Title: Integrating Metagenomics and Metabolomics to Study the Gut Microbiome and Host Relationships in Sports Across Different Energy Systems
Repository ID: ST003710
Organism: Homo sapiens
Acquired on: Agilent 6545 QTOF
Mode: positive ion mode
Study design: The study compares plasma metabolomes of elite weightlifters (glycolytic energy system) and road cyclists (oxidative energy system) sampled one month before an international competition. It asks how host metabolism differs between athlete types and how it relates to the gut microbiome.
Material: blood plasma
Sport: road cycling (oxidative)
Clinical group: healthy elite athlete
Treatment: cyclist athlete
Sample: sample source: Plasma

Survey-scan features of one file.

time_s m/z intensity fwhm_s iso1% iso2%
1052 851.789 1.4e3 7 - -
1052 752.673 1.3e3 6 - -
1053 284.332 6.4e3 138 - -
1053 682.636 2.8e3 20 - -
1053 679.433 1.9e3 6 - -
1053 836.697 1.3e3 10 - -
1055 628.376 5.6e3 32 - -
1055 716.521 1.4e3 7 - -
1055 867.540 1.4e3 6 - -
1056 972.466 4.5e3 29 59 -
1056 921.458 3.1e3 42 93 -
1056 748.612 1.9e3 15 - -
1056 816.700 1.8e3 18 - -
1056 809.736 1.7e3 7 - -
1056 700.527 1.5e3 5 - -
1056 857.721 1.5e3 8 - -
1057 747.575 4.3e3 10 - -
1057 754.571 4.1e3 26 - -
1057 102.091 1.6e3 16 - -
1057 285.334 1.5e3 7 - -
1058 347.178 5.0e3 5 - -
1058 816.640 3.5e3 28 51 -
1058 778.575 3.5e3 22 - -
1058 862.507 1.6e3 7 - -
1058 701.591 1.5e3 11 - -
1059 814.687 6.3e3 205 - -
1059 822.600 3.8e3 27 - -
1059 728.567 2.6e3 14 - -
1059 944.471 2.2e3 13 - -
1059 825.656 1.7e3 19 - -
1059 793.673 1.6e3 17 - -
1059 801.609 1.4e3 8 - -
1060 807.633 6.8e3 5 - -
1060 800.671 2.4e3 53 - -
1060 856.717 2.0e3 27 - -
1060 580.502 1.8e3 6 - -
1061 754.573 3.4e3 16 - -
1061 835.663 2.8e3 33 80 -
1061 873.543 2.6e3 23 - -
1061 897.456 2.6e3 13 - -
